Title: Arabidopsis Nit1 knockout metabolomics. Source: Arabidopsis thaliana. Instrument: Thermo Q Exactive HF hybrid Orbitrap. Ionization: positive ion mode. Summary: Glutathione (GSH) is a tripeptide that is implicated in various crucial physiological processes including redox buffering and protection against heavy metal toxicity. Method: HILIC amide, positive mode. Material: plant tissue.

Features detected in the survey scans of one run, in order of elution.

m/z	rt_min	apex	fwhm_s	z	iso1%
171.1493	9.07	2.0e6	3	-	-
104.1072	9.07	1.7e6	4	-	-
365.1672	9.07	1.6e6	2	-	-
346.1727	9.07	1.0e6	3	-	-
125.0000	9.08	5.4e6	4	-	-
136.0575	9.08	2.6e6	4	-	-
119.0532	9.08	2.1e6	3	-	-
74.0238	9.08	8.8e6	3	-	-
185.0709	9.08	4.6e6	6	-	-
296.1612	9.08	2.6e6	2	-	-
181.0585	9.08	2.1e6	2	-	-
187.1641	9.08	2.0e6	5	-	-
304.1510	9.09	4.5e6	3	1	10
244.1410	9.09	1.2e6	2	-	-
70.0290	9.09	1.1e6	2	-	-
233.6552	9.10	1.5e6	3	-	-
166.0712	9.10	1.4e6	7	-	-
184.7608	9.10	1.1e6	5	-	-
183.3904	9.10	1.1e6	6	-	-
185.1286	9.10	8.7e6	3	2	23
369.2501	9.10	8.4e6	3	1	18
66.0685	9.10	2.4e6	2	-	-
180.0870	9.10	1.3e6	3	-	-
72.0809	9.11	7.6e6	2	-	-
60.0560	9.11	2.8e6	2	-	-
130.7184	9.11	1.5e6	2	-	-
132.9826	9.11	1.5e6	2	-	-
131.5422	9.11	1.5e6	2	-	-
129.3139	9.11	1.4e6	2	-	-
225.0872	9.11	1.2e6	3	-	-
115.0998	9.11	1.2e6	1	-	-
77.2806	9.12	7.1e6	5	-	-
77.2820	9.12	4.8e6	4	-	-
359.2284	9.12	4.3e6	2	-	-
323.1091	9.12	3.2e6	4	-	-
219.0978	9.12	3.0e6	4	-	-
163.0715	9.12	2.8e6	2	-	-
260.1975	9.12	2.2e6	2	-	-
97.0762	9.12	1.8e6	2	-	-
162.0762	9.12	1.5e6	3	-	-
261.0543	9.12	1.2e6	3	-	-
204.0870	9.12	1.1e6	4	-	-
208.0608	9.12	1.1e6	2	-	-
77.5315	9.12	1.0e6	4	-	-
343.2343	9.12	3.1e6	2	-	-
321.1774	9.12	2.3e6	2	-	-
258.1454	9.12	1.3e6	3	-	-
172.1209	9.13	3.2e6	2	-	-
174.1604	9.14	1.2e6	2	-	-
76.0395	9.14	1.2e6	3	-	-
142.0266	9.14	3.9e6	8	-	-
309.1128	9.14	3.3e6	6	-	-
130.1228	9.14	1.3e6	2	-	-
249.1084	9.14	1.1e6	4	-	-
337.1610	9.14	1.0e6	6	-	-
372.2011	9.15	2.5e6	2	-	-
358.2106	9.15	2.4e6	2	-	-
360.1505	9.15	2.1e6	4	-	-
176.1415	9.15	1.8e6	2	-	-
342.1401	9.15	1.4e6	2	-	-
130.0865	9.16	8.1e6	2	1	9
252.1081	9.16	4.6e6	3	-	-
190.1320	9.16	3.5e6	2	-	-
258.1564	9.16	3.2e6	4	-	-
270.1007	9.16	1.1e6	3	-	-
188.1511	9.16	1.1e6	2	-	-
158.0272	9.16	5.1e6	5	-	-
141.0006	9.16	1.8e6	18	-	-
232.1197	9.16	1.2e6	3	-	-
321.1297	9.17	8.0e6	4	1	12
100.0759	9.17	6.8e6	4	1	10
192.3786	9.17	1.3e6	2	-	-
186.0191	9.17	1.1e6	2	-	-
190.1575	9.18	7.3e6	2	-	-
84.0809	9.18	3.7e6	3	-	-
186.0225	9.18	1.3e6	2	-	-
233.1612	9.19	2.1e6	3	-	-
74.0238	9.19	1.4e6	3	-	-
259.0929	9.20	5.9e6	7	1	13
128.0708	9.20	5.9e6	4	1	5
238.0924	9.20	3.3e6	8	-	-
124.0960	9.20	1.7e6	2	-	-
160.5913	9.20	1.5e6	2	-	-
220.0820	9.20	4.8e6	9	1	12
244.1661	9.20	2.3e6	2	-	-
205.1552	9.20	1.1e6	3	-	-
61.5440	9.20	1.0e6	2	-	-
434.1874	9.22	2.4e6	3	-	-
266.0875	9.22	1.0e6	7	-	-
256.0854	9.22	6.7e6	3	-	-
250.0925	9.24	7.3e6	6	1	10
177.0872	9.24	3.5e6	6	1	8
222.0611	9.24	1.9e6	3	-	-
305.1461	9.24	7.4e6	6	1	15
395.1303	9.24	6.1e6	4	1	16
263.0878	9.24	5.2e6	6	-	-
260.1721	9.24	3.3e6	2	1	9
290.0988	9.24	1.9e6	4	-	-
235.0929	9.24	1.7e6	4	-	-
100.0759	9.25	7.0e6	4	1	7
247.1404	9.25	1.8e6	4	1	12
194.1543	9.25	1.2e6	16	-	-
522.2036	9.25	1.1e6	3	1	29
184.0836	9.26	1.7e6	4	-	-
344.1949	9.26	1.4e6	3	-	-
246.1568	9.26	1.1e6	2	-	-
88.0759	9.27	5.9e6	17	1	6
293.0984	9.27	4.1e6	6	1	16
84.0446	9.27	3.5e6	4	-	-
231.0980	9.27	2.2e6	5	-	-
288.1195	9.27	1.9e6	3	1	15
277.1511	9.27	1.1e6	3	-	-
76.0394	9.27	1.0e6	10	-	-
263.1718	9.28	6.0e6	4	1	13
338.1563	9.28	4.2e6	3	1	12
110.0713	9.28	3.1e6	2	-	-
492.1930	9.28	2.6e6	2	1	16
292.1694	9.28	2.1e6	2	1	14
184.0653	9.28	1.8e6	6	-	-
431.2617	9.28	1.5e6	2	-	-
367.1399	9.28	1.4e6	6	1	9
129.0370	9.28	1.0e6	11	-	-
100.0759	9.28	6.9e6	14	-	-
118.0864	9.28	2.9e6	30	-	-
256.1296	9.28	1.9e6	8	-	-
425.1770	9.28	1.1e6	2	-	-
74.0237	9.30	3.1e6	2	-	-
156.0831	9.30	2.1e6	2	-	-
129.0660	9.30	1.8e6	15	-	-
278.1538	9.30	1.1e6	2	-	-
84.0445	9.31	4.8e6	6	1	5
74.0602	9.31	4.4e6	5	-	-
165.0737	9.32	6.9e6	4	-	-
74.0239	9.32	3.2e6	4	-	-
347.1405	9.32	3.1e6	3	1	9
327.1409	9.32	1.8e6	2	-	-
103.0521	9.32	1.3e6	4	-	-
164.6546	9.32	1.2e6	3	-	-
163.4967	9.32	1.2e6	3	-	-
143.0817	9.32	1.1e6	3	-	-
157.0745	9.32	3.7e6	5	-	-
166.6724	9.32	1.3e6	3	-	-
161.5361	9.32	1.2e6	3	-	-
95.0605	9.33	1.2e6	5	-	-
164.6521	9.33	1.1e6	3	-	-
111.0554	9.34	1.7e6	5	-	-
83.0605	9.34	1.0e6	5	-	-
170.0927	9.35	5.6e6	2	-	-
295.0600	9.35	2.8e6	2	-	-
205.0822	9.35	5.5e6	2	-	-
248.1972	9.35	3.3e6	2	-	-
133.0609	9.35	2.4e6	3	-	-
277.1511	9.35	2.2e6	1	-	-
307.1981	9.35	2.1e6	2	-	-
277.1036	9.35	1.3e6	2	-	-
72.0809	9.36	4.5e6	1	-	-
174.4822	9.37	4.2e6	4	-	-
114.1028	9.37	3.5e6	14	-	-
343.1239	9.37	1.1e6	4	-	-
697.4551	9.37	8.1e6	3	1	31
360.1505	9.37	6.9e6	4	1	14
172.3211	9.37	5.5e6	3	-	-
177.9861	9.37	5.2e6	3	-	-
87.3075	9.37	2.1e6	4	-	-
197.1016	9.37	1.4e6	5	-	-
73.0637	9.37	1.4e6	2	-	-
173.1882	9.37	1.2e6	3	-	-
87.3058	9.38	3.3e6	5	-	-
60.0561	9.38	2.0e6	4	-	-
70.0655	9.38	6.6e6	6	-	-
172.3232	9.38	4.7e6	4	-	-
74.0240	9.38	1.6e6	4	-	-
177.9837	9.39	5.4e6	5	-	-
621.4588	9.39	1.3e6	5	-	-
177.1129	9.40	7.3e6	5	-	-
157.1085	9.40	3.5e6	6	-	-
621.3198	9.40	3.2e6	3	-	-
447.2080	9.40	1.6e6	2	-	-
85.0762	9.40	1.3e6	5	-	-
87.0794	9.40	1.1e6	5	-	-
175.1634	9.41	6.1e6	5	-	-
175.1359	9.41	4.1e6	7	-	-
115.0868	9.41	3.7e6	5	-	-
112.0871	9.41	2.6e6	17	-	-
113.0711	9.41	2.0e6	6	-	-
159.0959	9.41	1.4e6	5	-	-
795.4311	9.41	1.3e6	4	-	-
73.0638	9.41	1.2e6	2	-	-
175.7578	9.42	3.7e6	5	-	-
174.4850	9.42	3.6e6	3	-	-
191.0664	9.44	1.1e6	2	-	-
89.1075	9.44	1.8e6	11	-	-
109.0286	9.46	6.2e6	2	-	-
325.1134	9.47	1.7e6	3	-	-
343.1240	9.47	1.6e6	2	-	-
243.0269	9.47	2.8e6	3	-	-
97.0286	9.47	1.1e6	2	-	-
84.0809	9.48	6.3e6	1	-	-
175.0782	9.48	3.2e6	4	-	-
145.0498	9.48	1.3e6	3	-	-
